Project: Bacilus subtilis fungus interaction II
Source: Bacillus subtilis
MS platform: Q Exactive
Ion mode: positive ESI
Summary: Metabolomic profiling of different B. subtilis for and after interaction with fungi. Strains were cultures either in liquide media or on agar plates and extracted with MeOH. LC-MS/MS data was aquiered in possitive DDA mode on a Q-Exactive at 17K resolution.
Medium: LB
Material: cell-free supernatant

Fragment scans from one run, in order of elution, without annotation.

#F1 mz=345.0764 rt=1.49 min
**25-100%** 317.0810; 335.0916
**5-25%** 345.0768; 299.0677; 84.9600

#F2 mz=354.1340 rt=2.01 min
**25-100%** 313.1066; 84.9599; 331.1181
**5-25%** 285.1119; 303.1228; 295.0960; 267.1014

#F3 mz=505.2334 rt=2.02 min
**25-100%** 313.1067; 331.1174; 84.9599; 285.1121
**5-25%** 303.1227; 295.0970; 336.1234; 102.9704
**0-5%** 267.1014

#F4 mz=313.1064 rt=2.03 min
**25-100%** 313.1067; 84.9599; 285.1121; 303.1224
**5-25%** 102.9704; 295.0969; 290.1363
**0-5%** 267.1020; 120.9807

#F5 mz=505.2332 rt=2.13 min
**25-100%** 313.1067; 331.1177; 84.9599; 285.1120
**5-25%** 303.1222; 295.0948

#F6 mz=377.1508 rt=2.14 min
**25-100%** 313.1067; 331.1178; 84.9599
**5-25%** 285.1119; 303.1223; 216.0883; 295.0955
**0-5%** 336.1231; 102.9702

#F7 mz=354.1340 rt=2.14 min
**25-100%** 313.1066; 84.9599; 331.1179
**5-25%** 285.1122; 303.1223; 295.0960; 102.9705
**0-5%** 336.1233

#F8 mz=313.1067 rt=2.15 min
**25-100%** 313.1066; 84.9598; 285.1121; 303.1222
**5-25%** 102.9703; 295.0959; 267.1018
**0-5%** 290.1368; 120.9808

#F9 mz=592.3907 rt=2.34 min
**25-100%** 89.0598; 133.0860
**5-25%** 177.1124; 592.3942; 547.3328
**0-5%** 87.0440

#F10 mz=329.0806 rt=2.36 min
**25-100%** 301.0856; 319.0966
**5-25%** 329.0810; 283.0740
**0-5%** 84.9598

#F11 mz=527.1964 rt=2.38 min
**25-100%** 301.0856; 319.0967
**5-25%** 527.1971; 283.0745
**0-5%** 324.1022

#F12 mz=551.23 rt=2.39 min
**25-100%** 551.2249
**5-25%** 325.1137; 307.1030
**0-5%** 460.1701; 533.2151; 386.1449; 549.2271; 297.1176; 369.1152

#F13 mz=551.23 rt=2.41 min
**25-100%** 551.2248; 325.1148
**5-25%** 307.1019
**0-5%** 380.3946; 545.5460; 533.2166; 294.7764; 85.9139

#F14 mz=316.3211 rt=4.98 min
**25-100%** 316.3210
**5-25%** 106.0863; 88.0758
**0-5%** 85.1013; 298.3101

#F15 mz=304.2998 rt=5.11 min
**25-100%** 304.2997; 91.0543; 212.2376

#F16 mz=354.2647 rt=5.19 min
**25-100%** 200.1284; 182.1178; 312.2531; 354.2649; 224.1286; 242.1390
**5-25%** 294.2421; 183.1020; 165.0915; 136.1120; 154.1230; 178.1223; 137.0961; 109.1013; 196.1333; 206.1179; 164.1073; 147.0808; 119.0854

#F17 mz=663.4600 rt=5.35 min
**25-100%** 495.2666; 439.2043; 551.3281; 383.1409; 607.3899
**5-25%** 327.0777; 663.4608

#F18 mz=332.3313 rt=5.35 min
**25-100%** 332.3313; 91.0543
**5-25%** 240.2688

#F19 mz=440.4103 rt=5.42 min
**25-100%** 440.4102; 340.3215; 283.2630
**5-25%** 102.0915; 300.2895; 85.0649
**0-5%** 123.1170; 84.0809; 81.0701

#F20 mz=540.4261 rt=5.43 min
**25-100%** 340.3214; 540.4261; 283.2629; 123.1169
**5-25%** 102.0914; 81.0701
**0-5%** 84.0809; 366.3368

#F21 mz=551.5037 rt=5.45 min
**25-100%** 551.5040; 95.0857; 81.0701; 109.1012
**5-25%** 97.1012; 83.0858; 123.1171; 111.1168; 85.1014
**0-5%** 137.1320; 323.1609; 477.5130; 471.9706; 83.0279

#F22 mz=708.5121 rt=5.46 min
**25-100%** 495.2659; 551.3294; 607.3911; 439.2033; 663.4530
**5-25%** 383.1416
**0-5%** 567.5333; 428.9455

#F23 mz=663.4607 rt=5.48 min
**25-100%** 495.2668; 663.4679; 439.2040; 551.3297; 383.1411; 607.3923; 327.0780

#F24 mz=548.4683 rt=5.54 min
**25-100%** 548.4677; 270.2790; 219.1746
**5-25%** 88.0758; 102.0913
**0-5%** 87.0442

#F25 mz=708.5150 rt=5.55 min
**25-100%** 495.2661; 551.3284; 607.3918; 663.4535; 439.2038
**5-25%** 383.1411; 327.0781

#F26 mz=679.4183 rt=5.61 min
**25-100%** 582.2465; 679.4236; 638.3096; 526.1844; 538.4935
**5-25%** 337.0231; 581.2452; 525.1801; 338.0274; 393.0875; 470.1201
**0-5%** 147.1169

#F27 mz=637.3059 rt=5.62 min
**25-100%** 581.2433; 525.1807; 337.0236; 637.3055
**5-25%** 393.0867; 469.1183; 147.1169; 83.0493; 239.0472

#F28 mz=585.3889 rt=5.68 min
**25-100%** 421.2565; 585.3879
**5-25%** 335.1946; 171.0654; 317.1862; 205.1702; 361.2358; 189.1151; 289.1919; 271.1806; 153.0550
**0-5%** 309.1306

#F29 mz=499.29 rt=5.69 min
**25-100%** 335.2199; 387.2252
**5-25%** 426.9919; 402.0752; 115.9166

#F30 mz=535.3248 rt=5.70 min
**25-100%** 535.3263; 423.1989
**5-25%** 475.3098; 311.0731
**0-5%** 363.1819; 316.6794

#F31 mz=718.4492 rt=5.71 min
**25-100%** 718.4505
**5-25%** 388.2245; 658.4244; 342.2175; 486.2811; 546.3008; 598.4075; 524.7612; 434.1821
**0-5%** 216.0792; 644.3990; 656.2232; 246.9236; 140.9763; 214.7806; 153.1013

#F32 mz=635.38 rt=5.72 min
**25-100%** 635.3767; 575.3526
**5-25%** 463.2313; 251.0919; 403.2101; 515.3340; 205.0849; 269.1025; 351.1071
**0-5%** 523.2521; 223.0964; 582.4206; 291.0852; 341.1551; 118.8722; 451.2974; 204.1626

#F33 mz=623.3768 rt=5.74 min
**25-100%** 623.3777; 239.0917
**5-25%** 193.0864; 221.0816; 257.1031; 211.0972; 313.1643
**0-5%** 165.0915; 297.1439; 279.1336; 195.1018; 175.0753; 451.2295; 529.2079; 511.2525; 607.7613; 588.5026

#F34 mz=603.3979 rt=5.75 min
**25-100%** 603.3974; 543.3776
**5-25%** 521.3948; 223.1446; 325.2129; 269.1486; 335.2681; 431.2498; 409.2689
**0-5%** 437.3367; 353.2093

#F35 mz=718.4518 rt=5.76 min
**25-100%** 718.4511
**5-25%** 293.1724; 658.4335; 288.1602; 260.1653; 334.1650; 306.1706; 316.1539; 292.1546; 270.1495; 242.1548; 546.3047; 598.4078; 352.1779; 486.2848
**0-5%** 602.3690; 519.2888; 214.1594; 211.2416; 344.1838; 263.7539; 261.1506

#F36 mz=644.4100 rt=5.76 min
**25-100%** 644.4146
**5-25%** 584.3934; 472.2689; 360.1436; 532.2893
**0-5%** 320.1516; 85.0293

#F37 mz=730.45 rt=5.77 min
**25-100%** 730.4514; 670.4315
**5-25%** 498.2802; 558.2999; 318.1727; 395.2885; 255.7759; 386.1547; 213.9238; 102.0062; 192.1618

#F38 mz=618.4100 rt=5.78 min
**25-100%** 208.1334; 335.2200; 250.1440; 421.2552; 237.1107; 294.1341; 365.1941; 293.1714; 171.0659
**5-25%** 151.0732; 203.2574; 82.0343; 122.0155

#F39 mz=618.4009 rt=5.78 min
**25-100%** 618.3975
**5-25%** 294.1338; 250.1447; 237.1093; 312.1424; 421.2539; 293.1736; 335.2194
**0-5%** 365.1960; 287.1925; 276.9052; 80.8700

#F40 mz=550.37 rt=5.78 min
**25-100%** 225.0767; 322.1653; 378.2319; 276.1594; 226.0799; 490.3289; 179.0707; 161.0602; 207.0656; 360.2174; 304.1538; 438.2167
**5-25%** 197.0811; 180.0738; 151.0753; 198.0851; 217.1223; 208.0697; 133.0652; 162.0636; 189.1275; 235.1322

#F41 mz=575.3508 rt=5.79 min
**25-100%** 575.3525
**5-25%** 251.0917; 205.0878; 403.2099; 463.2280; 515.3333
**0-5%** 488.8251; 414.6748; 257.9738; 75.9273

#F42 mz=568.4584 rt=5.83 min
**25-100%** 368.3532; 311.2945; 568.4584; 123.1170; 102.0915
**5-25%** 81.0702

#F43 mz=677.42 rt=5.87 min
**25-100%** 677.4253; 617.4023
**5-25%** 505.2796
**0-5%** 393.1518; 279.0883; 119.0688; 269.7216; 496.8875; 647.1833; 155.9158

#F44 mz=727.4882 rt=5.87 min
**25-100%** 727.4888; 361.2128; 388.2466
**5-25%** 343.2033; 315.2078; 477.3201; 555.3408
**0-5%** 288.1947; 261.1362; 216.0988; 563.3578; 670.4013; 447.3466; 202.8602; 276.1212; 299.2111; 112.0203

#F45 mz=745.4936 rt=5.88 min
**25-100%** 745.4887; 685.4807
**5-25%** 277.1555; 663.4937
**0-5%** 244.1541; 291.1259; 509.6071; 460.8499; 170.8567

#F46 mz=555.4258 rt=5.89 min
**25-100%** 391.2827; 443.2888; 331.1633
**5-25%** 254.1391; 185.0548; 161.1520

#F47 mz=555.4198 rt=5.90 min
**25-100%** 555.4150; 443.2866; 391.2825
**5-25%** 331.1626
**0-5%** 366.7976; 494.6820; 179.0002; 195.8215

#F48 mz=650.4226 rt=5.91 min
**25-100%** 650.4218; 590.4040
**5-25%** 478.2784; 284.1492; 568.4207; 396.2766; 486.3567; 326.1607; 373.3200; 135.1685

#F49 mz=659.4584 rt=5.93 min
**25-100%** 659.4580; 599.4396
**5-25%** 269.1493; 577.4590; 353.2086; 223.1456; 465.3350; 443.3249; 335.2686; 487.3118
**0-5%** 335.1985; 381.2722; 386.9519; 261.2701; 572.8562; 412.3378; 88.9857; 99.8531; 106.0684

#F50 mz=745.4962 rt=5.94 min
**25-100%** 745.4991; 685.4777; 379.2235
**5-25%** 491.3467; 295.1653; 249.1600; 663.5023
**0-5%** 625.4570; 232.1352; 573.3495; 260.7238; 294.3636; 195.1135

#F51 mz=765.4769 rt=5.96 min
**25-100%** 765.4772; 283.1179; 265.1076
**5-25%** 219.1023; 247.0969; 237.1132; 705.4564
**0-5%** 221.1163; 486.0596; 647.8889; 193.9162; 436.4352; 163.0471; 119.8436; 96.8862

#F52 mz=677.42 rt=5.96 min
**25-100%** 677.4246
**5-25%** 617.4048; 279.0862; 297.0964; 233.0811; 561.3397; 237.0762; 235.0962; 207.1026; 505.2820
**0-5%** 565.2996; 217.0858; 189.0912; 187.0759; 219.0660; 255.0864; 261.0760; 191.0703; 251.0908; 205.0870; 393.1516; 215.0710

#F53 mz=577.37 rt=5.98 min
**25-100%** 223.1445; 577.3710; 269.1498; 353.2086
**5-25%** 465.3326; 381.2751; 335.1962; 139.1230; 465.2464
**0-5%** 508.3651; 451.8957

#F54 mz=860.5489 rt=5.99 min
**25-100%** 860.5504; 314.1751
**5-25%** 800.5228; 360.1807; 286.1803; 296.1633; 342.1724; 332.1847
**0-5%** 736.7119; 78.9035; 124.0041

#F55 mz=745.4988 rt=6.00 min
**25-100%** 745.4990; 685.4788
**5-25%** 277.1538; 379.2229; 663.4985; 249.1599
**0-5%** 295.1649; 620.5085; 625.4510; 407.2918; 573.3538; 663.6515; 359.0601; 288.3075; 191.0125

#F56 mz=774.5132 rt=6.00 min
**25-100%** 774.5137
**5-25%** 288.1593; 714.4924; 334.1647; 270.1490; 260.1645; 306.1696; 242.1546; 602.3678; 316.1551; 352.1759; 542.3485; 654.4720
**0-5%** 430.2202; 261.1490; 243.1383; 519.2941; 131.0495; 662.3839; 214.1607; 490.2422; 252.1369

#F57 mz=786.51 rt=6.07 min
**25-100%** 786.5136
**5-25%** 300.1589; 726.4921; 254.1541; 346.1658; 318.1701; 282.1494
**0-5%** 272.1651; 273.1477; 133.1448; 116.0663; 235.2610; 229.1932

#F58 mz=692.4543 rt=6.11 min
**25-100%** 692.4573; 251.0916; 632.4484; 252.0956
**5-25%** 205.0860; 234.0857; 233.0813; 210.0765; 610.4681; 269.0995; 669.6820; 685.9413; 206.0896; 627.6296; 498.3412; 435.4822; 147.1952
**0-5%** 549.2394

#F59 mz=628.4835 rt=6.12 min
**25-100%** 225.0761; 322.1654
**5-25%** 299.1479; 207.0653; 276.1589; 281.1377; 179.0701; 161.0596; 304.1541; 434.2888
**0-5%** 411.2753

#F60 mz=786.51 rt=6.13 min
**25-100%** 786.5127
**5-25%** 300.1587; 346.1669; 726.4982; 282.1489; 318.1696; 364.1775
**0-5%** 328.1563; 554.3478; 606.1742; 385.7242; 370.6579; 321.8619; 455.9978; 544.1714; 368.1137; 184.0753

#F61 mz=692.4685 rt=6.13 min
**25-100%** 692.4729; 632.4468; 182.0813
**5-25%** 610.4678; 210.0760; 238.1429; 251.0925; 200.0914; 520.3276; 211.0597; 256.1553
**0-5%** 164.0712; 324.6666; 411.1271; 259.2169; 116.1348

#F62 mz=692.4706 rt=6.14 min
**25-100%** 692.4711; 632.4511
**5-25%** 610.4738; 182.0824; 520.3266; 98.0601; 228.0870; 200.0919; 284.1492
**0-5%** 164.0701; 211.0607; 256.1544; 340.2122; 498.3409; 461.8514; 210.0765; 238.1452; 368.2817; 312.2172; 134.9323; 396.2684; 232.2048

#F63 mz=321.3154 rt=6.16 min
**25-100%** 321.3153; 97.1013; 95.0856; 83.0857; 303.3043
**5-25%** 81.0701; 109.1013; 111.1169; 135.1169; 121.1013; 123.1169; 149.1325; 137.1324; 93.0699; 107.0858
**0-5%** 85.1012; 125.1326; 163.1484; 177.1642; 111.0806; 97.0649; 151.1486
